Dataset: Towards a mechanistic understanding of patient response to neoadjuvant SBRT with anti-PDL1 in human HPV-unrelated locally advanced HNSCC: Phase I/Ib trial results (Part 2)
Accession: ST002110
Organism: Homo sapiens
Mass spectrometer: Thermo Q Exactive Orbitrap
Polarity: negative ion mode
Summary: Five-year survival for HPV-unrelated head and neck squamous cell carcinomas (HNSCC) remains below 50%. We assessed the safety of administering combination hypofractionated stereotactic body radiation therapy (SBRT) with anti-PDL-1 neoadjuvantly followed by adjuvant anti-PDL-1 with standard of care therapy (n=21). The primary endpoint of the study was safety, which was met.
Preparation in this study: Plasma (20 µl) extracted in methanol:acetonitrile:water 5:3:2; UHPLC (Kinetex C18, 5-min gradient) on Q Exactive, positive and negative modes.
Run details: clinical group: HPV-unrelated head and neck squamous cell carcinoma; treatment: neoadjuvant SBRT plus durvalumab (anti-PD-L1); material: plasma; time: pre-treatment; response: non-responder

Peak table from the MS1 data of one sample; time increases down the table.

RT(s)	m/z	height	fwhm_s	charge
133	185.021	8.5e4	14	-
133	212.068	8.1e4	15	-
133	209.021	8.1e4	14	-
133	159.041	7.7e4	13	-
133	219.042	6.7e4	14	-
133	162.017	6.5e4	17	-
133	227.032	6.4e4	14	-
133	105.027	6.3e4	14	-
133	198.029	5.8e4	14	-
133	194.034	5.7e4	14	-
133	184.038	5.4e4	14	-
133	254.043	5.1e4	8	-
133	255.063	5.1e4	14	-
133	228.063	5.0e4	16	-
133	232.037	4.7e4	4	-
133	203.068	4.6e4	17	-
133	194.021	4.3e4	14	-
133	143.047	4.2e4	10	-
133	187.081	4.1e4	5	-
133	270.074	3.6e4	4	-
134	121.039	1.6e5	23	-
134	169.026	1.3e5	16	-
134	165.020	1.2e5	15	-
134	157.027	5.5e4	2	-
134	220.037	4.9e4	21	-
134	263.080	4.6e4	12	-
134	268.059	4.4e4	16	-
134	277.095	3.1e4	2	-
134	127.016	4.9e4	12	-
134	122.054	3.9e4	2	-
134	173.033	1.8e5	15	-
134	183.054	1.5e5	15	-
134	128.024	1.5e5	14	-
134	187.049	1.3e5	15	-
134	250.084	1.1e5	21	-
134	164.033	1.0e5	17	-
134	235.073	1.0e5	20	-
134	192.031	9.3e4	13	-
134	254.079	7.7e4	19	-
134	157.038	7.6e4	16	-
134	185.065	6.9e4	17	-
134	96.031	5.5e4	16	-
134	214.060	5.0e4	7	-
134	126.008	4.6e4	7	-
134	277.059	4.2e4	4	-
134	249.064	4.2e4	3	-
134	208.050	4.2e4	13	-
134	181.015	3.8e4	4	-
134	237.064	3.3e4	3	-
135	129.032	1.8e5	16	-
135	201.052	1.6e5	16	-
135	104.011	1.5e5	17	-
135	215.032	1.5e5	16	-
135	229.047	1.4e5	14	-
135	129.019	1.4e5	14	-
135	152.045	8.9e4	19	-
135	148.001	8.8e4	15	-
135	106.027	8.8e4	16	-
135	208.037	8.8e4	14	-
135	173.009	8.6e4	14	-
135	179.020	7.9e4	17	-
135	119.043	7.4e4	21	-
135	162.049	7.1e4	17	-
135	115.029	7.1e4	22	-
135	153.019	6.6e4	13	-
135	251.068	6.2e4	11	-
135	210.065	5.1e4	14	-
135	278.079	3.7e4	4	-
135	189.041	1.8e5	15	-
135	222.053	1.6e5	14	-
135	236.069	1.5e5	20	-
135	176.020	1.5e5	15	-
135	239.068	1.4e5	14	-
135	171.054	1.3e5	14	-
135	158.022	1.3e5	14	-
135	181.026	1.3e5	14	-
135	223.037	1.3e5	15	-
135	210.053	1.3e5	13	-
135	158.054	1.2e5	20	-
135	208.062	1.1e5	14	-
135	146.018	1.0e5	14	-
135	234.053	9.5e4	14	-
135	201.041	9.4e4	14	-
135	206.046	8.6e4	13	-
135	173.065	8.6e4	17	-
135	146.009	8.6e4	17	-
135	196.050	8.5e4	13	-
135	248.069	8.4e4	13	-
135	180.040	8.4e4	16	-
135	150.017	7.9e4	14	-
135	140.012	7.6e4	13	-
135	217.047	7.2e4	14	-
135	197.021	7.0e4	13	-
135	164.028	6.4e4	13	-
135	253.809	6.2e4	15	-
135	250.048	6.2e4	14	-
135	224.032	5.9e4	14	-
135	233.058	5.7e4	12	-
135	149.022	5.7e4	17	-
135	246.053	5.4e4	14	-
135	157.027	4.9e4	15	-
135	279.075	4.9e4	15	-
135	295.807	4.8e4	15	-
135	214.048	4.7e4	17	-
135	226.061	4.6e4	15	-
135	275.080	4.3e4	10	-
135	185.070	4.3e4	17	-
135	189.065	4.2e4	8	-
135	78.008	3.6e4	8	-
135	185.033	1.2e5	16	-
135	197.034	6.3e4	14	-
135	208.026	6.1e4	20	-
135	179.035	6.0e4	14	-
135	262.084	5.2e4	12	-
135	256.059	4.6e4	17	-
136	142.022	1.2e5	14	-
136	197.046	1.2e5	15	-
136	222.041	7.1e4	14	-
136	149.034	7.1e4	15	-
136	203.057	6.3e4	17	-
136	147.019	6.2e4	2	-
136	117.008	6.1e4	14	-
136	162.053	5.9e4	15	-
136	261.064	5.0e4	10	-
136	213.041	4.7e4	17	-
136	260.069	4.2e4	7	-
136	236.057	3.5e4	4	-
137	121.022	1.7e5	16	-
137	238.048	1.2e5	15	-
137	216.052	1.1e5	17	-
137	252.064	1.1e5	15	-
137	175.044	1.0e5	13	-
137	212.045	9.4e4	13	-
137	176.045	6.6e4	16	-
137	218.068	6.5e4	17	-
137	195.067	5.7e4	14	-
137	150.049	4.8e4	13	-
137	193.035	4.5e4	11	-
137	203.044	4.0e4	14	-
137	114.008	1.8e5	3	-
137	79.029	1.7e5	16	-
137	202.073	1.6e5	25	-
137	176.057	1.5e5	16	-
137	167.020	1.4e5	16	-
137	80.024	1.4e5	16	-
137	100.014	1.4e5	16	-
137	148.038	1.3e5	15	-
137	105.044	1.3e5	32	-
137	164.045	1.3e5	22	-
137	106.016	1.3e5	14	-
137	172.038	1.2e5	16	-
137	77.013	1.2e5	14	-
137	137.034	1.1e5	21	-
137	125.034	1.1e5	20	-
137	105.019	1.0e5	14	-
137	94.040	1.0e5	21	-
137	105.008	9.6e4	16	-
137	226.084	8.2e4	15	-
137	170.035	7.5e4	14	-
137	159.054	6.9e4	16	-
137	226.073	6.9e4	16	-
137	122.022	6.5e4	15	-
137	122.011	5.8e4	14	-
137	169.034	5.4e4	13	-
137	116.011	4.9e4	14	-
137	150.041	4.8e4	14	-
137	99.006	4.7e4	6	-
137	214.060	4.4e4	6	-
137	164.020	3.9e4	2	-
137	164.009	3.9e4	17	-
137	232.047	3.6e4	2	-
137	200.045	3.4e4	7	-
137	210.061	3.4e4	2	-
137	67.029	1.4e5	15	-
137	162.066	9.7e4	25	-
137	229.084	9.2e4	18	-
137	199.062	8.3e4	20	-
137	189.060	6.0e4	15	-
137	198.053	5.8e4	15	-
137	191.020	5.7e4	15	-
137	224.093	5.4e4	15	-
137	279.111	5.0e4	12	-
137	228.088	4.9e4	9	-
137	243.099	4.5e4	5	-
137	168.019	3.8e4	13	-
137	206.068	3.2e4	3	-
138	264.064	6.4e4	14	-
138	277.095	4.5e4	10	-
138	173.057	1.1e5	21	-
138	226.048	7.4e4	14	-
138	266.079	7.2e4	20	-
138	147.043	6.7e4	14	-
138	218.031	4.3e4	2	-
138	197.065	4.1e4	14	-
138	254.043	4.0e4	3	-
138	276.100	3.3e4	9	-
139	199.049	6.8e4	14	-
139	157.027	5.5e4	4	-
139	173.070	5.0e4	17	-
139	211.049	4.5e4	10	-
139	249.053	4.3e4	14	-
139	149.082	3.6e4	14	-
139	251.080	3.6e4	3	-
139	242.079	3.1e4	4	-
139	181.051	1.5e5	20	-
139	171.018	9.0e4	14	-
139	154.040	7.8e4	14	-
139	235.037	4.5e4	16	-
139	112.014	3.5e4	4	-
139	148.070	3.1e4	7	-
140	253.084	5.3e4	21	-
140	172.014	4.0e4	4	-
140	135.006	3.5e4	4	-
140	92.032	3.0e4	7	-
140	86.023	2.5e4	3	-
140	156.038	6.6e4	15	-
140	92.013	3.4e4	11	-
140	154.027	1.3e5	2	-
141	278.116	3.3e4	6	-
141	215.057	2.9e4	2	-
142	453.271	1.5e5	15	-
142	826.560	4.6e4	24	-
142	828.575	3.8e4	9	-
142	352.206	2.8e4	3	-
142	255.100	2.6e4	1	-
142	150.049	2.5e4	7	-
143	199.170	1.9e5	1	-
143	214.109	3.0e4	4	-
143	520.393	2.7e4	5	-
143	118.926	2.5e4	3	-
144	255.233	2.5e4	5	-
144	154.027	1.2e5	3	-
144	208.050	2.9e4	19	-
144	291.111	2.8e4	5	-
144	196.038	2.6e4	4	-
144	195.054	2.4e4	4	-
144	209.046	2.4e4	2	-
144	139.050	2.1e4	3	-
145	170.071	2.3e4	4	-
145	242.079	2.0e4	5	-
145	213.041	3.3e4	10	-
145	127.016	2.5e4	15	-
146	154.027	1.3e5	3	-
146	114.008	1.0e5	6	-
146	225.185	7.4e4	3	-
146	295.807	3.1e4	3	-
146	214.060	3.1e4	3	-
146	91.005	2.6e4	8	-
146	181.035	2.6e4	20	-
146	116.011	2.4e4	4	-
146	136.033	2.2e4	4	-
146	500.278	4.1e4	4	-
146	232.037	2.6e4	4	-
146	260.069	2.5e4	10	-
146	247.073	2.4e4	6	-
146	186.053	2.3e4	2	-
146	136.038	2.2e4	3	-
146	136.998	2.7e4	21	-
146	147.049	2.4e4	12	-
147	249.064	2.6e4	3	-
147	194.021	2.4e4	3	-
147	104.000	2.3e4	11	-
147	193.039	2.2e4	6	-
147	254.043	2.2e4	3	-
147	135.006	2.1e4	3	-
147	150.041	2.8e4	12	-
147	126.008	2.4e4	6	-
148	172.014	3.3e4	9	-
148	181.039	3.1e4	11	-
148	212.021	2.3e4	4	-
148	114.018	1.8e4	3	-
149	276.100	2.3e4	2	-
149	94.028	2.1e4	5	-
149	312.823	2.1e4	3	-
149	389.309	1.8e5	19	-
149	134.893	1.2e5	1	-
149	802.560	1.1e5	4	1
149	857.518	5.2e4	3	-
149	747.566	5.1e4	19	-
149	831.595	4.0e4	10	-
149	883.534	2.8e4	3	-
149	148.070	2.5e4	5	-
149	215.104	2.5e4	3	-
149	129.045	2.5e4	14	-
149	254.116	2.4e4	3	-
149	291.111	2.3e4	2	-
149	443.241	2.3e4	3	-
149	170.071	2.2e4	3	-
149	199.080	2.1e4	5	-
149	164.082	1.9e4	3	-
149	137.054	1.8e4	7	-
149	214.060	2.7e4	3	-
149	218.104	2.2e4	2	-
149	228.100	2.1e4	20	-
150	175.036	2.5e4	4	-
151	154.027	1.1e5	4	-
151	196.038	2.4e4	7	-
151	249.053	2.3e4	9	-
151	186.030	2.2e4	3	-
151	182.034	2.0e4	5	-
152	275.080	2.4e4	4	-
152	188.033	2.3e4	13	-
152	249.064	2.1e4	5	-
152	200.045	2.0e4	3	-
152	261.064	2.2e4	3	-
152	112.984	2.2e4	7	-
153	367.261	2.8e4	3	-
153	827.564	2.1e4	3	-
153	327.233	1.2e5	2	-
154	476.278	6.2e4	4	-
154	291.111	2.3e4	3	-
154	220.062	2.5e4	4	-
154	263.080	2.3e4	5	-
154	173.029	2.3e4	8	-
154	150.049	2.1e4	16	-
154	166.061	1.9e4	10	-
154	199.044	1.8e4	5	-
154	203.093	1.7e4	3	-
154	124.027	2.1e4	9	-
154	241.120	2.0e4	4	-
156	114.008	7.5e4	7	-
156	833.518	2.7e4	5	-
156	100.022	2.1e4	3	-
156	99.006	1.8e4	3	-
156	200.045	1.7e4	2	-
156	128.011	1.4e5	12	-
156	125.009	2.2e4	2	-
156	112.014	2.1e4	8	-
156	186.030	2.0e4	4	-
156	186.053	1.7e4	3	-
157	831.595	3.8e4	26	-
157	377.290	2.3e4	6	-
157	253.809	2.2e4	7	-
157	198.065	1.7e4	3	-
157	164.082	2.2e4	9	-
157	137.054	1.7e4	4	-
158	377.300	2.7e4	23	-
158	291.111	2.5e4	7	-
158	520.392	2.4e4	11	-
158	213.041	2.3e4	6	-
158	254.116	2.3e4	11	-
158	279.111	2.3e4	15	-
158	268.059	2.3e4	8	-
158	443.242	2.3e4	6	-
158	748.569	2.3e4	13	-
158	277.095	2.2e4	8	-
158	275.080	2.1e4	4	-
158	278.079	2.0e4	4	-
158	268.095	1.9e4	15	-
158	827.563	1.9e4	3	-
158	197.065	1.9e4	5	-
158	312.823	1.8e4	8	-
158	199.044	1.7e4	2	-
158	226.061	1.7e4	2	-
158	828.575	2.9e4	21	-
159	261.064	1.9e4	6	-
159	305.127	2.1e4	3	-
160	246.053	2.0e4	3	-
160	125.009	1.9e4	6	-
160	154.027	7.1e4	3	-
160	218.104	1.5e4	8	-
161	184.038	1.9e4	7	-
161	145.022	1.5e4	2	-
163	583.512	5.1e4	2	-
163	804.575	7.8e4	15	-
163	377.290	2.7e4	9	-
164	112.984	2.7e4	13	-
164	215.104	2.5e4	14	-
164	203.093	2.2e4	11	-
164	298.807	2.1e4	15	-
164	149.054	1.8e4	3	-
164	140.985	1.7e4	4	-
164	185.010	2.1e4	8	-
164	253.809	1.7e4	5	-
166	114.008	6.2e4	2	-
166	241.120	2.2e4	11	-
166	199.081	2.0e4	15	-
166	230.104	1.7e4	5	-
166	325.238	1.4e5	2	-
166	559.473	1.2e5	2	-
166	609.528	1.1e5	2	1
166	375.221	6.6e4	2	-
166	143.024	2.1e4	3	-
166	170.071	1.8e4	6	-
167	255.063	2.1e4	6	-
167	147.049	1.9e4	2	-
167	188.045	1.8e4	5	-
167	214.060	1.7e4	5	-
167	164.029	1.5e4	5	-
167	128.011	1.1e5	2	-
167	154.027	8.2e4	10	-
168	197.065	2.3e4	4	-
168	92.013	2.1e4	6	-
168	175.049	1.7e4	4	-
168	104.000	2.1e4	2	-
168	125.009	2.0e4	2	-
168	139.050	1.7e4	5	-
168	136.998	1.5e4	3	-
169	128.011	1.1e5	3	-
169	182.034	1.9e4	6	-
